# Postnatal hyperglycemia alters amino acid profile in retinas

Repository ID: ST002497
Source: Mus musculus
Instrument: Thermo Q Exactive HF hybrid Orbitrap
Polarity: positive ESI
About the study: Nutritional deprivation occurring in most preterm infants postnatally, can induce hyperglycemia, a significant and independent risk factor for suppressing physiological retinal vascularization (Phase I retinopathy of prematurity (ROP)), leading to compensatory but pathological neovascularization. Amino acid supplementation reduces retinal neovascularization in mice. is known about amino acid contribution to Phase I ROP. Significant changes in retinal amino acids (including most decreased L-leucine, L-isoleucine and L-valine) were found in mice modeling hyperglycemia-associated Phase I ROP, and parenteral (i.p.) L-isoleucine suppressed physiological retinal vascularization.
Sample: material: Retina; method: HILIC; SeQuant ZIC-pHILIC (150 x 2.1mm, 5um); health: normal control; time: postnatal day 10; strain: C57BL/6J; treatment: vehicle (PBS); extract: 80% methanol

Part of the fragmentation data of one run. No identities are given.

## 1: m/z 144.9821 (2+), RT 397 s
	(121.9665, 100)
	(62.9298, 58)
	(144.9820, 11)
	(103.9565, 4)
	(100.5290, 2)
	(57.1995, 2)
	(59.7814, 2)
	(115.4038, 2)

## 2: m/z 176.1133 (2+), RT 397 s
	(129.1048, 100)
	(111.0815, 17)
	(176.1135, 8)
	(100.0940, 3)
	(140.0795, 3)
	(85.0750, 2)
	(98.0783, 2)
	(158.0908, 1)
	(114.0729, 1)

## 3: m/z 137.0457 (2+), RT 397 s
	(137.0459, 100)
	(110.0353, 11)
	(119.0356, 9)
	(94.0406, 6)
	(55.0298, 3)
	(82.0407, 3)
	(67.0298, 1)
	(92.0252, 1)
	(112.0513, 1)

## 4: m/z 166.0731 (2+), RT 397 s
	(120.0810, 100)
	(103.0547, 17)
	(166.0723, 4)
	(131.0493, 3)
	(93.0704, 3)
	(149.0599, 2)
	(79.0550, 2)
	(91.0548, 2)
	(107.0496, 1)

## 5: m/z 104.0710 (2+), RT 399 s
	(86.0606, 100)
	(104.0712, 37)
	(58.0661, 23)
	(56.5490, 21)

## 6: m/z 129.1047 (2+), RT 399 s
	(129.1049, 100)
	(111.0815, 42)
	(100.0938, 6)
	(98.0782, 6)
	(57.0528, 4)
	(101.0699, 4)
	(72.1971, 2)
	(76.9026, 1)
	(56.4404, 1)
	(82.3865, 1)
	(52.6787, 1)

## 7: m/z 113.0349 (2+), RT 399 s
	(113.0350, 100)
	(70.0295, 53)
	(96.0086, 40)
	(95.0246, 5)
	(56.5484, 3)
	(78.2650, 3)
	(106.5101, 3)
	(94.3758, 3)
	(59.5752, 3)
	(66.8993, 3)
	(68.0135, 3)
	(106.4987, 3)

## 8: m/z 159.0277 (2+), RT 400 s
	(159.0277, 100)
	(85.0291, 33)
	(70.0656, 12)
	(161.4360, 7)
	(172.4717, 6)
	(76.0936, 6)
	(73.1544, 6)
	(54.0407, 5)

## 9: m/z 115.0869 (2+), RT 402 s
	(70.0659, 100)
	(115.0870, 15)
	(97.0764, 7)
	(123.5807, 2)
	(88.3555, 2)
	(59.9686, 2)
	(53.9927, 2)

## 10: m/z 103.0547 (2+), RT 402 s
	(103.0547, 100)
	(95.0496, 25)
	(53.0394, 16)
	(77.0394, 12)
	(105.0454, 8)
	(57.1283, 4)
	(113.3256, 4)
	(69.8107, 4)
	(51.2905, 4)
	(51.1784, 4)
	(66.8988, 4)

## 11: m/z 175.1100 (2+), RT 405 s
	(128.1013, 100)
	(110.0782, 19)
	(129.1049, 8)
	(175.1096, 6)
	(72.0814, 3)
	(111.0817, 3)
	(139.0757, 2)
	(99.0901, 2)
	(57.0530, 1)
	(84.0719, 1)
	(157.0872, 1)
	(159.2977, 1)
	(96.8987, 1)
	(100.3251, 1)
	(59.5963, 1)
	(62.6569, 1)
	(84.2154, 1)
	(124.3580, 1)

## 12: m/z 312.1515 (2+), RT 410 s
	(137.0459, 100)
	(176.1136, 45)
	(129.1049, 37)
	(213.2450, 12)
	(111.0816, 7)
	(110.0351, 4)
	(119.0348, 3)
	(94.0405, 3)
	(100.0938, 1)
	(82.0404, 1)
	(215.1378, 1)
	(279.2451, 1)
	(229.1095, 1)
	(296.7543, 1)
